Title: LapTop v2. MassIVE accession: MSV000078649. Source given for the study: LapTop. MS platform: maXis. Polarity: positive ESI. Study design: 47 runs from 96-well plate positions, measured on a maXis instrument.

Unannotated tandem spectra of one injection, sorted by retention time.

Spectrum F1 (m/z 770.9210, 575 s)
158.967 19
226.952 100
265.968 8
294.943 18
362.927 52
363.935 8
430.915 48
431.916 9
432.919 7
498.902 16
499.912 6
566.889 19
634.877 9
702.854 6

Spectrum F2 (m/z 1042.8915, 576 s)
158.963 24
218.815 5
226.952 100
227.955 6
294.947 17
303.972 6
362.929 37
363.928 8
430.919 26
498.901 11
499.909 7
547.306 5
566.886 14
624.848 5

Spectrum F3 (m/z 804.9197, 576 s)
158.965 28
159.972 12
226.952 100
265.962 12
294.937 12
333.946 12
362.926 36
430.914 28
432.924 12
469.922 12
498.906 11
566.886 21
771.039 14
802.570 14

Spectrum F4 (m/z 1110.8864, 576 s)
226.951 100
265.959 14
362.925 29
430.916 41
498.898 33
566.885 40
634.879 43
702.868 47
770.847 42
838.841 49
906.826 46
975.002 14
977.475 14
1042.781 14

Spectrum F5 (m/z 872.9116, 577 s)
158.964 25
226.951 100
283.014 10
294.935 15
362.928 41
420.877 11
430.917 55
431.917 11
469.927 18
498.901 19
537.916 10
566.883 15
634.871 26
702.868 14

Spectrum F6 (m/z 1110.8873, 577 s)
226.952 100
362.927 66
430.913 73
498.899 26
499.904 18
566.887 27
634.877 32
702.867 28
770.851 28
838.838 20
906.818 23
907.355 17
974.808 29
974.855 23

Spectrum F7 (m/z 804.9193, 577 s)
158.965 25
226.952 100
227.954 9
265.968 17
362.926 65
401.933 11
430.912 56
498.901 24
537.910 8
566.883 29
634.875 37
702.851 33
770.858 18
802.563 8

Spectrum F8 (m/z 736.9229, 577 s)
158.963 17
226.952 100
228.952 7
265.961 9
266.271 6
294.942 13
362.930 37
363.931 7
430.914 29
498.905 12
566.877 17
567.879 8
634.881 7
702.857 16

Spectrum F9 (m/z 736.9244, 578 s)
61.889 4
158.963 30
226.951 100
227.951 11
265.957 5
294.937 13
362.928 45
430.914 36
498.899 16
566.886 15
568.892 4
632.889 5
634.871 9
702.869 5

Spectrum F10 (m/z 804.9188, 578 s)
158.964 13
226.952 100
294.940 13
362.927 32
430.913 50
431.911 6
469.930 5
498.898 16
499.905 6
566.885 11
567.910 6
634.875 13
702.862 8
770.855 7

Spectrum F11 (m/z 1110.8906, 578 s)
158.963 24
226.951 100
362.928 32
430.915 64
498.900 31
566.889 39
567.887 9
634.874 26
702.863 45
770.845 19
838.833 31
906.829 23
974.809 14
1042.810 15

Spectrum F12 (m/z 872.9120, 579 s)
158.964 10
226.952 100
228.951 6
265.965 6
294.940 10
362.925 28
430.911 40
498.903 15
566.888 23
634.873 12
702.862 11
770.848 16
838.846 13
839.851 6

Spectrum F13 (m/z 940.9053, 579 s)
158.964 42
226.952 100
294.941 16
362.925 54
430.911 58
431.918 10
498.893 17
566.889 19
567.895 14
634.876 18
702.864 22
770.849 15
838.848 9
906.832 12

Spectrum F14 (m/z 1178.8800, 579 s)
158.963 25
226.951 100
362.927 19
430.912 45
498.903 22
566.891 20
634.870 20
702.859 16
770.847 14
838.837 14
906.833 29
1042.799 18
1110.799 23
1144.761 14

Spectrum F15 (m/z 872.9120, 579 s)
158.964 52
226.952 100
283.017 15
294.937 10
362.927 54
363.931 7
393.757 7
430.912 63
498.902 14
566.890 26
567.889 6
634.882 11
702.871 10
770.851 11

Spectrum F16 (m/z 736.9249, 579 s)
56.975 5
158.966 21
226.951 100
227.948 10
265.968 6
294.941 17
362.925 28
430.913 32
498.906 15
566.896 26
634.874 16
635.872 6
702.859 14
733.597 5

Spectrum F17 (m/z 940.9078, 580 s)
158.965 20
226.951 100
227.956 14
294.939 20
362.924 36
363.936 12
430.912 53
431.904 10
498.905 21
566.893 18
634.878 17
770.863 17
838.828 12
906.829 12

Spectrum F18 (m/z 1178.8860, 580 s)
158.968 20
226.952 100
362.927 29
430.915 41
431.922 17
498.897 19
566.892 44
634.875 36
702.874 21
703.867 19
770.856 23
906.834 38
907.474 17
1042.798 38

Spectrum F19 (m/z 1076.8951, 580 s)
158.964 16
226.953 100
296.941 16
362.928 40
430.909 23
498.913 26
537.966 14
566.884 24
702.887 18
804.840 16
838.820 20
877.828 15
1008.821 14
1042.763 31

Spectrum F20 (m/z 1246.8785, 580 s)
158.966 30
226.952 100
294.942 16
362.922 23
430.906 49
498.908 16
499.901 27
566.883 38
770.858 17
773.890 16
838.835 21
940.824 16
974.822 41
991.430 15
